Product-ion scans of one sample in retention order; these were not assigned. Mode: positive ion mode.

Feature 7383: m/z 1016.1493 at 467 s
1016.1453 100.0; 984.5471 4.9; 980.0807 4.9; 973.5318 9.9; 973.2249 7.4; 932.5604 4.9; 932.0627 4.9; 931.5307 7.4
931.0718 7.4; 930.5444 7.4; 918.1620 4.9; 909.1732 4.9; 903.0560 4.9; 869.0389 4.9; 868.6246 4.9; 854.0321 4.9
853.5024 14.1; 853.0179 12.4; 852.5173 9.9; 806.5159 4.9; 676.3491 4.9; 655.1440 4.9; 367.1490 4.9; 204.0966 4.9
185.0841 4.9; 184.0741 15.4; 86.0978 4.9; 70.0692 4.9

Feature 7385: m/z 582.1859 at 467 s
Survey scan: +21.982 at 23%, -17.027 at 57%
582.1851 100.0; 565.1633 28.3; 547.1408 10.5; 484.1392 17.5; 453.1387 53.9; 436.1176 14.0; 409.1051 10.5; 399.1717 10.5
355.0838 63.4; 340.0845 10.5; 322.0659 10.5; 308.1043 10.5; 306.0848 7.0; 292.0671 7.0; 288.0746 7.0; 258.0581 10.5
250.1058 7.0; 241.0959 7.0; 235.0353 7.0; 231.0513 14.0; 219.0790 7.0; 211.0293 7.0; 209.0658 10.5; 184.0800 33.8
179.0561 7.0; 177.0439 7.0; 165.8372 7.0; 99.0534 7.0

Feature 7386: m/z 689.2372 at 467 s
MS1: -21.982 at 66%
689.2358 100.0; 680.8345 3.4; 582.1953 3.4; 567.3002 3.4; 565.5776 3.4; 565.1600 5.1; 440.2657 3.4; 411.4764 3.4
402.2240 3.4; 368.0493 3.4; 367.1386 3.4; 355.0706 1.7; 353.2615 1.7; 353.0318 1.7; 350.6777 1.7; 348.0744 1.7
347.2438 1.7; 347.1181 3.4; 285.0699 3.4; 268.0619 3.4; 216.0215 3.4; 184.0800 8.5; 120.0862 3.4; 104.1083 3.4
101.0708 3.4; 86.0979 3.4; 72.0846 5.1; 70.0669 5.1

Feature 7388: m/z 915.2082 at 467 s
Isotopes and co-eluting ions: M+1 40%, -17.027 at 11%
915.2184 4.5; 831.4396 1.1; 712.1284 100.0; 632.1484 2.1; 622.0725 1.5; 614.1273 1.5; 604.0446 6.6; 583.0875 3.5
508.0207 3.7; 420.1366 1.1; 367.1494 1.5; 308.1043 23.2; 184.0800 3.2; 179.0523 1.5; 136.0659 1.5; 70.0669 1.1

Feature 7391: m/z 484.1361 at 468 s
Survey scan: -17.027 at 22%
355.0865 72.9; 308.0969 29.2; 277.2605 29.2; 231.0513 100.0; 211.0333 14.6; 209.0190 14.6; 199.0805 14.6; 196.0681 14.6
185.0843 29.2; 184.0800 29.2; 179.0561 29.2; 178.0458 14.6; 177.0439 29.2; 162.0387 14.6; 142.1387 14.6; 142.0382 14.6
137.1138 14.6; 131.0555 29.2; 130.0551 58.3; 126.0540 14.6; 124.9864 14.6; 111.9927 14.6; 102.0579 14.6; 98.0642 29.2
84.0472 86.8; 76.0233 14.6; 60.0819 14.6; 56.0442 14.6

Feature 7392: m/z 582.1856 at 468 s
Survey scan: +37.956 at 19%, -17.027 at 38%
565.1566 60.0; 564.1882 60.0; 484.1516 60.0; 453.1476 60.0; 436.1118 40.0; 409.1051 40.0; 355.0891 100.0; 308.0969 40.0
288.0794 40.0; 258.0626 40.0; 231.0428 20.0; 230.1038 20.0; 214.8910 20.0; 211.0333 20.0; 209.0617 20.0; 203.9944 20.0
195.1207 20.0; 187.0166 20.0; 184.0742 60.0; 179.0598 20.0; 177.0383 20.0; 164.8306 40.0; 155.0808 20.0; 151.0643 20.0
144.9912 20.0; 136.0446 20.0; 131.0443 20.0; 130.0471 20.0

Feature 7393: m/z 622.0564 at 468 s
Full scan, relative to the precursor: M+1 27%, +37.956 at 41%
604.0619 23.8; 594.2784 23.8; 543.2850 23.8; 508.0238 100.0; 507.7578 47.6; 469.2578 23.8; 428.0578 23.8; 387.7592 11.9
378.2594 11.9; 362.9659 11.9; 362.3878 11.9; 361.0006 11.9; 356.2871 11.9; 349.0951 11.9; 343.0064 11.9; 310.1849 11.9
308.0871 11.9; 272.2962 23.8; 268.2828 11.9; 232.0950 23.8; 230.1230 11.9; 227.0040 11.9; 185.9744 11.9; 184.0762 23.8
169.0688 11.9; 136.0659 62.6; 110.0750 11.9; 97.0343 23.8

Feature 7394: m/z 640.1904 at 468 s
623.1736 33.2; 565.1399 22.1; 550.1496 22.1; 548.1406 33.2; 542.0770 22.1; 524.0916 33.2; 520.1321 22.1; 511.1487 33.2
508.0302 22.1; 494.1100 33.2; 484.1361 22.1; 444.1223 22.1; 428.0578 100.0; 355.0997 44.2; 330.0749 22.1; 325.1224 22.1
272.2266 11.1; 232.0993 11.1; 228.0491 11.1; 194.8989 11.1; 184.0762 33.2; 183.0765 11.1; 177.0421 11.1; 163.0582 11.1
157.0701 11.1; 153.1147 11.1; 136.0643 33.2; 97.0315 22.1

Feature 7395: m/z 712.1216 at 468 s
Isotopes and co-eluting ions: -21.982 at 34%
712.1284 14.3; 640.1948 9.5; 623.1561 9.5; 614.1865 9.5; 601.3018 9.5; 583.0603 9.5; 428.0462 9.5; 420.1510 4.8
409.1421 4.8; 389.9013 4.8; 367.1386 4.8; 354.2184 4.8; 339.3488 4.8; 308.1043 100.0; 305.8955 4.8; 301.1627 4.8
290.0890 4.8; 260.8402 4.8; 233.0788 4.8; 204.0988 4.8; 185.1302 4.8; 184.0838 9.5; 179.0542 23.8; 176.9991 4.8
162.1711 4.8; 97.0357 4.8; 72.0810 4.8; 70.0669 4.8

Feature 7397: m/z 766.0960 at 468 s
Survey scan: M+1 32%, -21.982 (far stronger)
744.1292 9.9; 644.0410 37.8; 626.0292 21.6; 622.0690 27.8; 604.0481 100.0; 586.0368 4.9; 530.0120 34.6; 524.0820 7.4
508.9968 4.9; 508.0334 41.4; 490.9848 4.9; 490.0199 7.4; 450.0297 4.9; 432.0243 7.4; 410.0437 7.4; 394.9515 4.9
315.1575 4.9; 296.9655 4.9; 232.0907 9.9; 212.0717 2.5; 193.9642 2.5; 184.0876 4.9; 166.9412 2.5; 136.0643 7.4
101.0750 4.9; 86.0992 4.9; 72.0798 2.5; 70.0657 4.9

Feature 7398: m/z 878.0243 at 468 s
846.0389 38.6; 845.7650 38.6; 817.9879 51.5; 817.7347 38.6; 817.5096 38.6; 803.5102 38.6; 799.7301 38.6; 767.4609 51.5
746.4504 81.0; 718.4241 51.5; 717.9194 100.0; 703.9127 38.6; 689.3981 38.6; 633.3680 51.5; 574.3548 25.8; 573.8497 38.6
536.2748 25.8; 533.2914 25.8; 526.8138 25.8; 520.2956 25.8; 512.3155 25.8; 256.1674 25.8; 245.1410 25.8; 242.1620 25.8
217.1425 38.6; 101.0722 25.8; 86.0992 38.6; 72.0834 51.5

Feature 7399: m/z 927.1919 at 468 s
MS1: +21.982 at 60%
919.3045 9.1; 904.5357 9.1; 852.4238 9.1; 819.8218 9.1; 817.5016 9.1; 805.1603 18.1; 787.1299 9.1; 786.4636 9.1
717.9194 9.1; 613.1942 9.1; 526.2817 4.5; 523.7603 4.5; 520.2764 4.5; 496.5403 4.5; 474.1445 4.5; 471.2662 4.5
464.1088 18.1; 462.6506 4.5; 407.7276 4.5; 401.2550 4.5; 359.1818 4.5; 351.4229 4.5; 345.1962 4.5; 341.1090 4.5
313.3488 4.5; 284.8398 4.5; 266.1601 4.5; 184.0762 100.0

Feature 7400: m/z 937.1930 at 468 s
839.1284 25.5; 806.0658 25.5; 805.1563 25.5; 734.1074 100.0; 681.3077 12.8; 630.0971 12.8; 613.1873 38.3; 600.3063 12.8
598.8438 12.8; 512.2710 25.5; 484.1268 12.8; 477.1237 12.8; 439.2077 12.8; 436.3143 12.8; 428.0317 12.8; 355.2110 12.8
330.1004 12.8; 308.8325 12.8; 307.1529 12.8; 301.6751 12.8; 268.2230 12.8; 217.1466 12.8; 199.1103 12.8; 192.0099 12.8
184.0800 25.5; 86.1018 12.8; 84.0962 12.8; 70.0657 25.5

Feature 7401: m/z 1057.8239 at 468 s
1057.8298 100.0; 1054.6235 40.0; 1054.4592 60.0; 1054.2128 40.0; 937.2108 40.0; 937.0560 60.0; 773.4762 40.0; 748.4599 20.0
744.8578 20.0; 734.1151 80.0; 706.2003 20.0; 704.4348 20.0; 623.4999 20.0; 620.8323 20.0; 614.1795 20.0; 605.0398 20.0
519.7988 20.0; 390.1900 20.0; 373.1790 20.0; 367.1386 40.0; 341.8023 20.0; 311.9845 20.0; 252.9677 20.0; 230.7545 20.0
211.1375 20.0; 199.7891 20.0; 163.0115 40.0; 104.8985 40.0

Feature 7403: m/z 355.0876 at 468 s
352.9096 50.0; 331.3803 50.0; 326.9641 50.0; 295.0185 50.0; 247.0807 50.0; 240.9013 42.8; 239.7444 42.8; 239.2572 42.8
239.1094 42.8; 237.2398 42.8; 236.1501 42.8; 235.1146 50.0; 234.9207 42.8; 233.2071 42.8; 232.9796 42.8; 232.8745 42.8
230.9206 42.8; 228.7368 42.8; 228.0019 42.8; 227.0459 50.0; 184.0739 50.0; 177.0417 50.0; 163.0525 100.0; 162.9018 50.0
105.1417 50.0; 88.8672 50.0; 85.0447 50.0; 81.9194 50.0

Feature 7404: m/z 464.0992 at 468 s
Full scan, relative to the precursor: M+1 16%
464.1018 2.1; 252.0828 100.0; 234.0749 2.7; 206.0748 2.4; 192.0563 1.4; 162.0831 4.0; 136.0656 1.7

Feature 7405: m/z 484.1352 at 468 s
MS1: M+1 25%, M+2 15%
484.1321 9.0; 466.1295 6.0; 464.1049 12.1; 409.0986 19.5; 355.0884 70.1; 308.1087 9.0; 298.0776 6.0; 262.0417 6.0
257.0900 6.0; 256.0995 6.0; 252.0806 100.0; 235.0284 51.8; 234.0792 6.0; 231.0509 72.9; 211.0227 9.0; 209.0105 22.7
199.0722 12.1; 181.0641 9.0; 179.0557 12.1; 177.0399 25.1; 145.0671 6.0; 136.0640 9.0; 131.0537 6.0; 130.0517 15.1
112.0430 3.0; 84.0458 3.0; 76.0194 3.0; 55.0178 3.0

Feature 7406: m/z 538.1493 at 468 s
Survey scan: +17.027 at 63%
538.1533 51.7; 521.1605 14.1; 417.0448 21.1; 409.0873 46.3; 355.0884 21.1; 322.0527 14.1; 308.0939 21.1; 288.0693 14.1
283.0655 14.1; 282.0638 14.1; 281.0569 21.1; 265.0442 28.2; 235.0284 21.1; 231.0488 100.0; 223.0675 14.1; 211.0350 7.0
199.0782 28.2; 192.9708 7.0; 184.0758 7.0; 179.0557 7.0; 177.0399 7.0; 162.9502 7.0; 155.0858 7.0; 147.0730 7.0
134.0470 7.0; 131.0521 7.0; 130.0661 7.0; 84.0832 7.0

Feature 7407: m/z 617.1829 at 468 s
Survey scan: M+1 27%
617.1807 97.0; 599.1762 47.9; 542.1512 30.0; 541.1406 16.6; 488.1386 100.0; 487.1424 22.2; 486.1410 27.7; 470.1280 11.1
413.0964 36.5; 412.1030 11.1; 411.1051 11.1; 409.0901 11.1; 359.0826 87.8; 358.0793 48.6; 357.0827 53.0; 356.0876 22.2
308.1136 11.1; 274.1098 11.1; 269.0333 11.1; 239.0312 11.1; 233.0526 16.6; 231.0466 22.2; 213.0282 11.1; 199.0702 11.1
179.0332 11.1; 177.0417 11.1; 130.0485 11.1; 104.1096 11.1

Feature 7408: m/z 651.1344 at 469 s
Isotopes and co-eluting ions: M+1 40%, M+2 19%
651.1388 100.0; 633.1228 9.5; 617.1807 2.2; 599.1762 2.2; 594.1129 2.2; 576.0963 3.3; 542.1479 2.2; 522.0849 12.2
488.1386 2.2; 419.0562 2.2; 378.0237 2.2; 359.0853 2.2; 349.0341 1.1; 346.0447 3.3; 344.0398 3.3; 322.0174 1.1
316.1781 1.1; 312.0732 1.1; 300.2848 2.2; 288.0765 1.1; 214.9669 1.1; 184.0777 1.1; 161.9454 1.1; 144.8488 1.1
129.1062 1.1; 102.1259 1.1; 73.0854 1.1; 70.0656 1.1

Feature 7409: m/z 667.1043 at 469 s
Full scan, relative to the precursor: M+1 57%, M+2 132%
665.0259 25.1; 651.1388 100.0; 649.0891 62.9; 631.0876 25.1; 613.0712 25.1; 592.0593 78.7; 574.0573 25.1; 538.0588 92.2
435.0345 37.7; 393.9989 79.0; 362.0260 37.7; 360.0046 62.9; 325.1344 25.1; 318.9329 12.6; 317.0383 25.1; 316.0132 25.1
310.0160 12.6; 308.0914 12.6; 290.9676 12.6; 288.0789 62.9; 274.1168 12.6; 256.0005 12.6; 233.0461 12.6; 231.0445 50.3
207.0504 12.6; 184.0796 50.3; 179.0539 12.6; 86.1016 12.6

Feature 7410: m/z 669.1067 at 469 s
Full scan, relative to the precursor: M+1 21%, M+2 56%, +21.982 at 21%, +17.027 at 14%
669.1094 100.0; 667.1078 9.1; 651.0850 10.6; 594.0786 11.4; 540.0655 6.7; 538.0457 3.4; 437.0301 5.1; 411.0025 5.1
395.9988 16.1; 393.9906 5.1; 364.0236 10.8; 362.0233 3.4; 330.0309 3.4; 320.9641 8.4; 288.9860 5.1; 288.0789 6.7
274.1029 3.4; 266.9535 3.4; 242.9801 3.4; 234.9853 1.7; 233.0483 1.7; 231.0530 3.4; 223.1641 1.7; 213.0241 1.7
206.0647 3.4; 199.0782 1.7; 184.0834 8.4; 63.9167 3.4

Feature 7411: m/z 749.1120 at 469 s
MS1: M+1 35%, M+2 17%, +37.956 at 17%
669.3675 3.9; 669.1021 19.7; 651.1352 100.0; 594.0786 3.9; 540.0492 3.9; 522.0945 3.9; 437.0212 1.9; 434.3049 1.9
420.7495 1.9; 419.0476 1.9; 396.0100 3.9; 364.0262 1.9; 360.7490 1.9; 346.0447 1.9; 342.9771 1.9; 320.9641 1.9
318.0125 1.9; 260.1750 1.9; 224.0951 1.9; 219.1056 1.9; 206.0708 1.9; 184.0796 1.9; 171.0993 1.9; 159.0912 1.9
130.0693 1.9; 111.0767 1.9; 106.0443 1.9; 70.0656 1.9

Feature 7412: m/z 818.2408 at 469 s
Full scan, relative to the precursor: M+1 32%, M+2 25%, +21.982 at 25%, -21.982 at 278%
818.2396 100.0; 800.2215 4.5; 689.2160 4.5; 651.1352 12.6; 635.1790 6.8; 503.1154 2.3; 489.2664 2.3; 489.0830 4.5
403.3882 2.3; 376.8169 2.3; 355.0964 2.3; 310.0927 2.3; 302.1409 2.3; 267.8221 2.3; 256.1602 2.3; 235.0219 2.3
219.2700 2.3; 206.0587 45.0; 184.0796 17.7; 163.8754 2.3; 159.0965 2.3; 146.9895 2.3; 104.1081 6.8; 95.9945 2.3
86.0977 2.3; 83.8822 2.3; 72.0821 2.3; 70.0668 4.5

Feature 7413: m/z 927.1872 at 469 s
927.1899 10.1; 818.2516 35.7; 805.1508 15.1; 787.1362 10.1; 604.7448 5.0; 589.2892 5.0; 588.2969 10.1; 583.8162 5.0
570.8159 5.0; 547.7942 5.0; 492.4953 5.0; 473.7979 5.0; 464.0988 15.1; 410.7632 5.0; 393.1402 5.0; 383.9378 5.0
370.1303 5.0; 330.1330 5.0; 328.7479 5.0; 306.2785 5.0; 288.8666 5.0; 255.8004 5.0; 245.8187 5.0; 206.0627 10.1
184.0796 100.0; 158.0682 5.0; 82.9363 5.0; 47.0387 5.0

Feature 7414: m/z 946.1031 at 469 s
946.0972 100.0; 927.9517 14.0; 927.5536 14.0; 927.2112 14.0; 848.1356 14.0; 805.1348 14.0; 639.0989 7.0; 638.1329 7.0
636.1215 7.0; 635.1648 7.0; 613.1931 14.0; 542.0923 83.3; 533.3033 7.0; 524.0970 14.0; 509.2748 7.0; 503.9543 7.0
501.0591 7.0; 481.6861 7.0; 481.3284 7.0; 472.7156 7.0; 428.0570 14.0; 348.0816 34.9; 258.7398 7.0; 240.9187 7.0
231.1299 7.0; 217.0779 7.0; 184.0739 21.0; 136.0624 14.0

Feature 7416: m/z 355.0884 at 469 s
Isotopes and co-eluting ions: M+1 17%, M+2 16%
263.2694 42.8; 263.0049 42.8; 262.0008 42.8; 261.7825 42.8; 260.0844 42.8; 259.1786 42.8; 258.2608 42.8; 256.7566 42.8
252.1899 50.0; 251.0819 50.0; 249.0862 42.8; 247.0586 42.8; 243.0437 42.8; 241.9494 42.8; 240.1885 42.8; 238.1347 42.8
237.0927 42.8; 235.0306 50.0; 234.8022 42.8; 190.8545 50.0; 177.0455 100.0; 163.0435 100.0; 162.0276 50.0; 131.0489 100.0
130.0549 100.0; 98.1114 50.0; 58.9822 50.0; 42.0434 50.0

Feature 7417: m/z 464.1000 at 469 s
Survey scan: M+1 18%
252.0828 100.0; 234.0706 2.4; 206.0748 1.4; 162.0813 1.8; 97.0314 1.3

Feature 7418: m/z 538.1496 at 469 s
538.1533 25.5; 464.1018 3.8; 417.0505 3.8; 409.1015 15.7; 322.0678 3.8; 288.0693 3.8; 283.0678 3.8; 281.0616 3.8
265.0487 3.8; 252.0828 100.0; 235.0284 1.9; 234.0728 3.8; 233.0697 1.9; 231.0509 45.9; 206.0768 3.8; 199.0861 5.7
187.0566 1.9; 185.0361 1.9; 184.0815 5.7; 177.0436 1.9; 162.0903 1.9; 155.0875 1.9; 147.0696 1.9; 136.0722 1.9
104.1067 1.9; 97.0272 1.9; 74.9377 1.9; 50.0483 1.9

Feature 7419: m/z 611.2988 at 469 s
538.1436 13.7; 475.1203 13.7; 458.0694 6.8; 430.0890 6.8; 421.2599 6.8; 421.1071 20.5; 416.0380 6.8; 409.1214 6.8
408.2122 6.8; 356.0796 27.4; 355.0832 20.5; 337.9025 6.8; 306.0843 6.8; 305.0598 6.8; 288.0812 6.8; 287.0184 6.8
265.8135 6.8; 265.0190 6.8; 245.0635 13.7; 243.0634 6.8; 231.0445 13.7; 223.2586 6.8; 221.0884 6.8; 206.0567 6.8
196.8596 6.8; 184.0796 100.0; 177.0361 20.5; 114.0858 6.8

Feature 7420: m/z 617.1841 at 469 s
617.1842 77.2; 599.1797 47.0; 554.1609 15.4; 542.1414 34.3; 488.1324 70.5; 487.1486 15.4; 486.1224 19.3; 470.1280 11.6
413.0993 33.7; 412.1059 11.6; 411.1022 15.4; 359.0826 100.0; 358.0926 47.7; 357.0854 70.3; 256.1085 7.7; 239.0225 11.6
237.0386 7.7; 235.0478 7.7; 234.0513 7.7; 233.0590 15.4; 231.0509 11.6; 215.0246 11.6; 213.0200 19.3; 211.0064 11.6
184.0777 11.6; 179.0313 7.7; 177.0380 7.7; 130.0533 7.7

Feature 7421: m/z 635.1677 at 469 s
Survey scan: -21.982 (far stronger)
635.1684 100.0; 618.1412 0.8; 617.1528 3.0; 560.1252 0.6; 542.1348 0.6; 506.1146 25.0; 488.1107 1.2; 377.0652 2.3
362.0554 4.4; 296.0985 0.8; 278.0867 1.2; 233.0139 0.6

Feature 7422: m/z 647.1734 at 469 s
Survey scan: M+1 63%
635.1648 100.0; 634.8922 2.9; 617.1667 2.9; 530.7328 2.9; 518.1171 2.9; 506.1146 14.2; 489.7297 2.9; 488.1075 1.4
487.2851 1.4; 449.1111 1.4; 443.0766 1.4; 442.4881 1.4; 421.4532 1.4; 389.0741 4.3; 388.0546 1.4; 377.0789 4.3
362.0474 4.3; 332.1662 1.4; 323.2038 1.4; 296.0961 2.9; 224.0656 1.4; 184.9119 1.4; 184.0777 63.4; 174.8569 1.4
169.1507 1.4; 125.0019 4.3; 86.1003 2.9; 67.9641 1.4

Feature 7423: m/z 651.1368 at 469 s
651.1316 100.0; 634.1098 1.4; 633.1299 6.3; 576.0963 3.5; 558.0815 1.4; 522.0913 9.4; 484.1321 1.4; 465.0742 1.4
419.0447 1.4; 378.0401 3.5; 372.8553 0.7; 369.0145 0.7; 346.0552 2.8; 344.0320 3.5; 332.2532 0.7; 326.0220 0.7
312.0732 1.4; 294.0562 0.7; 272.1241 0.7; 214.9689 0.7; 202.2235 0.7; 185.0839 0.7; 184.0796 2.8; 129.1094 0.7
101.8874 0.7; 94.9536 0.7; 84.0419 0.7; 63.0958 0.7

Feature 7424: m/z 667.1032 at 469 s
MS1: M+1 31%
667.1078 100.0; 651.1388 37.2; 649.0891 14.8; 592.0662 5.9; 574.0573 5.9; 538.0555 14.8; 527.0902 5.9; 522.0913 8.9
520.0318 5.9; 435.0316 8.9; 394.0017 14.8; 362.0260 14.8; 360.0153 8.9; 328.0399 5.9; 288.0717 11.8; 249.1128 3.0
245.0415 3.0; 237.8766 3.0; 233.0633 3.0; 231.0530 8.9; 229.9947 3.0; 190.0612 3.0; 184.0796 11.8; 180.1670 3.0
163.0615 3.0; 150.9242 3.0; 145.0502 3.0; 53.9792 3.0

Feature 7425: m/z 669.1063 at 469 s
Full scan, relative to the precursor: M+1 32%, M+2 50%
669.1057 100.0; 667.1078 3.2; 651.1029 5.9; 625.1317 2.2; 606.0727 2.2; 594.0683 8.5; 592.0833 2.2; 540.0655 11.4
502.4001 2.2; 465.0257 2.2; 437.0330 4.3; 411.0054 4.3; 396.0044 23.0; 377.9909 3.2; 364.0289 9.2; 362.0207 2.2
330.0385 3.2; 320.9666 8.7; 288.9836 2.2; 288.0765 3.2; 274.1215 2.2; 266.9489 2.2; 260.9986 2.2; 231.0466 2.2
184.0853 3.2; 179.0557 1.1; 164.9837 1.1; 92.9241 1.1

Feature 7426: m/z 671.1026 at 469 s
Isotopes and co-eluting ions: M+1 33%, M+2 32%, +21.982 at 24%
671.0994 100.0; 669.3748 4.1; 669.0948 16.9; 653.1091 4.1; 651.0886 4.1; 648.7239 4.1; 614.0738 4.1; 596.0635 10.3
594.0683 4.1; 542.1578 8.3; 542.0498 14.1; 540.0590 4.1; 442.7424 4.1; 439.0302 6.2; 413.0079 4.1; 397.9981 36.3
396.0016 6.2; 379.9854 4.1; 366.0159 6.2; 364.0182 6.2; 322.9588 8.3; 320.0005 4.1; 302.9818 4.1; 290.9915 4.1
274.1122 6.2; 268.9434 6.2; 184.0834 4.1; 86.0977 4.1

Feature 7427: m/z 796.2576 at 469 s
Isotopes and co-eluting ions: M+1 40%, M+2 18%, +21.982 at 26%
796.2628 1.6; 671.0957 1.2; 184.0815 100.0; 86.0977 1.9

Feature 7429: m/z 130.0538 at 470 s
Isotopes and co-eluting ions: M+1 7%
103.0526 28.6; 102.0010 28.6; 101.0310 28.6; 100.1022 28.6; 99.1162 28.6; 96.8708 28.6; 96.0633 28.6; 92.0672 28.6
88.9056 28.6; 84.0432 100.0; 75.8921 28.6; 75.0460 28.6; 70.9152 28.6; 70.0680 33.3; 68.0163 28.6; 66.9254 28.6
64.0168 28.6; 58.9844 33.3; 57.9603 28.6; 57.0714 28.6; 56.0535 66.7; 54.0526 28.6; 53.9070 28.6; 52.9455 28.6
50.0672 28.6; 49.0738 28.6; 43.0195 28.6; 41.0425 66.7

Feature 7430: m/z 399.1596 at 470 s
364.6513 1.7; 298.0994 7.0; 264.1161 1.7; 255.0121 1.7; 250.1031 100.0; 247.9164 1.7; 244.0437 1.7; 232.0838 1.7
213.0959 1.7; 184.0777 3.5; 164.0302 1.7; 163.0471 5.2; 145.0417 3.5; 136.0640 51.1; 127.0244 1.7; 122.0716 1.7
115.0395 3.5; 102.0577 25.7; 101.0550 1.7; 100.0769 1.7; 97.0314 25.7; 84.0471 1.7; 75.0204 1.7; 74.0667 3.5
70.9720 1.7; 61.0080 1.7; 57.0374 1.7; 56.0546 3.5

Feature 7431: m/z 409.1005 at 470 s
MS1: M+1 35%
347.1986 17.8; 323.1810 17.8; 279.2433 15.3; 278.7644 15.3; 277.8078 15.3; 277.1523 15.3; 275.0693 15.3; 271.2322 15.3
270.2287 15.3; 269.1301 15.3; 267.7991 15.3; 265.0281 15.3; 264.1572 15.3; 262.9685 15.3; 261.8234 15.3; 261.2552 15.3
259.0247 15.3; 258.9162 15.3; 250.0986 53.4; 231.0487 100.0; 199.0841 17.8; 184.0796 17.8; 170.0054 17.8; 136.0706 35.6
102.0577 17.8; 97.0327 17.8; 87.0785 17.8; 80.9530 17.8

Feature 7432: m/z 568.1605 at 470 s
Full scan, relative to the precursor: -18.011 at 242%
550.1452 46.5; 475.1111 33.9; 421.1042 98.2; 346.0891 13.6; 328.2436 6.8; 328.0424 6.8; 318.0651 13.6; 307.8349 6.8
306.0965 13.6; 298.9225 6.8; 288.0741 13.6; 271.0378 13.6; 261.0644 6.8; 257.0832 6.8; 256.1152 6.8; 252.0873 20.4
245.0745 13.6; 243.0546 27.1; 235.0327 13.6; 231.0594 20.4; 214.8474 6.8; 211.0289 13.6; 185.1069 6.8; 184.0815 6.8
179.0539 6.8; 177.0380 100.0; 136.0443 6.8; 79.0799 6.8

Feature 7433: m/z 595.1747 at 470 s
595.1718 100.0; 576.1367 8.5; 520.1439 17.0; 514.3237 8.5; 481.6892 8.5; 475.1203 17.0; 469.6863 8.5; 466.1173 25.6
422.0940 8.5; 421.1013 17.0; 414.0596 8.5; 400.1346 8.5; 391.0864 8.5; 322.0779 8.5; 306.0965 8.5; 290.1123 8.5
288.0812 25.6; 275.0087 8.5; 256.1017 8.5; 211.0186 8.5; 191.9141 8.5; 184.0758 17.0; 181.0660 17.0; 177.0417 8.5
155.8077 8.5; 136.0427 8.5; 128.1149 8.5; 90.0449 8.5

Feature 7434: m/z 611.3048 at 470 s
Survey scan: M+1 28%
595.1649 26.0; 550.1419 17.3; 520.1119 8.7; 513.2788 8.7; 492.1710 8.7; 490.0687 8.7; 465.0742 8.7; 431.0542 8.7
421.1042 17.3; 372.1013 8.7; 363.0776 17.3; 356.0796 34.6; 355.0937 17.3; 343.9929 8.7; 336.0270 8.7; 306.0818 8.7
291.9248 8.7; 281.0521 17.3; 275.0180 8.7; 231.0530 17.3; 221.0926 17.3; 211.0207 17.3; 184.0796 100.0; 177.0380 17.3
138.8452 8.7; 136.0509 8.7; 105.1417 8.7; 60.0676 8.7

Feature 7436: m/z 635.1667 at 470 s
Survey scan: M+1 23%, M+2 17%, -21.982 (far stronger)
635.1683 100.0; 618.1273 1.2; 617.1458 3.1; 613.1860 32.0; 595.1786 10.4; 560.1285 0.9; 550.1518 1.6; 538.1500 15.1
506.1146 25.6; 488.0951 1.1; 484.1413 47.9; 466.1173 3.5; 421.1071 1.6; 409.1043 15.4; 377.0734 3.4; 362.0554 3.3
355.0884 70.2; 340.0786 1.0; 308.0988 1.3; 288.0765 1.5; 278.0843 1.2; 235.0284 1.8; 231.0530 11.6; 211.0248 1.5
209.0146 1.9; 199.0782 1.7; 177.0399 3.4; 130.0549 1.1

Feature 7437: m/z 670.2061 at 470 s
652.2079 7.0; 652.0823 4.2; 635.1648 100.0; 617.1528 5.6; 595.0826 7.0; 560.1352 2.8; 541.1667 11.2; 538.1468 2.8
523.1451 2.8; 506.1146 29.7; 466.1386 2.8; 438.0089 2.8; 427.1183 2.8; 421.1013 2.8; 412.1258 2.8; 403.0862 2.8
396.9978 4.2; 395.9904 4.2; 377.0625 4.2; 365.0324 2.8; 362.0581 4.2; 355.0831 2.8; 298.0630 2.8; 288.0717 2.8
278.0960 2.8; 241.1107 1.4; 232.9689 1.4; 231.0616 1.4

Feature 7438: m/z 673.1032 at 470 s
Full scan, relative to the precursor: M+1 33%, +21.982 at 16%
673.1032 100.0; 670.2331 16.7; 670.1167 33.5; 655.0931 16.7; 652.1935 16.7; 635.1400 16.7; 598.0621 16.7; 592.6339 8.4
569.6883 8.4; 544.0704 8.4; 543.1562 8.4; 541.1667 8.4; 508.5551 8.4; 465.0408 8.4; 441.0201 8.4; 438.0031 8.4
414.9895 8.4; 399.9884 16.7; 397.0090 8.4; 368.0136 8.4; 365.9890 8.4; 337.4119 8.4; 322.9486 16.7; 303.9734 8.4
270.9499 8.4; 268.9595 8.4; 264.9824 8.4; 184.0796 8.4

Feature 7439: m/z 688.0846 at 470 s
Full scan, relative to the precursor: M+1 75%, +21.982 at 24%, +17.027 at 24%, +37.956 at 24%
676.0269 9.0; 673.1069 27.1; 670.1094 9.0; 615.1573 9.0; 602.8282 9.0; 578.7642 9.0; 559.2973 9.0; 520.7692 9.0
482.7107 9.0; 431.7869 9.0; 411.9860 7.7; 405.0326 9.0; 363.3214 9.0; 357.0827 9.0; 294.9485 9.0; 284.0641 100.0
266.0495 27.1; 261.1303 9.0; 248.0404 27.1; 241.2002 9.0; 206.0325 9.0; 186.0871 9.0; 184.0796 9.0; 168.0722 36.1
150.0604 18.1; 135.1328 9.0; 126.0616 18.1; 100.1318 9.0

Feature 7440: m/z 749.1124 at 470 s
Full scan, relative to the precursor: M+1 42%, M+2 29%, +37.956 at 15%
656.5903 1.9; 651.1208 100.0; 644.3572 1.9; 634.0920 1.9; 633.1298 1.9; 613.1617 3.9; 599.2037 1.9; 591.8473 1.9
552.4154 1.9; 523.4088 1.9; 522.1074 3.9; 510.1791 1.9; 436.2459 1.9; 433.2307 1.9; 407.7382 1.9; 385.8181 1.9
297.0472 1.9; 284.0665 3.9; 264.0567 1.9; 227.1391 1.9; 225.1503 1.9; 204.0482 1.9; 195.0811 1.9; 184.0872 1.9
145.1077 1.9; 70.0680 1.9; 48.0601 1.9; 44.0096 1.9

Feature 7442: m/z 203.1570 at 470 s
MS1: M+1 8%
158.1336 10.9; 116.0713 11.8; 88.0899 14.3; 72.0845 4.3; 71.0608 24.6; 70.0668 100.0; 46.0664 12.8

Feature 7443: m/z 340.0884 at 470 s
322.0401 8.2; 280.9626 8.2; 262.9480 100.0; 236.9325 10.9; 213.0692 5.5; 203.1499 5.5; 199.0782 5.5; 195.1301 5.5
185.0801 13.6; 184.0815 10.9; 181.0660 8.2; 174.0105 5.5; 162.9556 5.5; 158.1407 5.5; 155.0858 10.9; 131.0505 8.2
130.0517 38.1; 116.0713 5.5; 107.9968 20.5; 104.1139 5.5; 88.0925 5.5; 86.0977 49.6; 85.0382 5.5; 84.0458 13.6
76.0439 5.5; 71.0632 13.6; 70.0668 17.7; 60.0818 5.5

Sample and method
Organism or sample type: Homo sapiens
Acquired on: ABI Sciex 6600 TripleTOF
Study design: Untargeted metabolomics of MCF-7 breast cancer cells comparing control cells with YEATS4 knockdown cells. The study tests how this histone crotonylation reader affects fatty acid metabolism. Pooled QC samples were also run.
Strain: MCF-7
Material: breast cancer cells
Genotype: YEATS6 knockdown
This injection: chromatography: Reversed phase; ACQUITY UPLC BEH Amide (100 x 2.1mm,1.7um)
Dataset: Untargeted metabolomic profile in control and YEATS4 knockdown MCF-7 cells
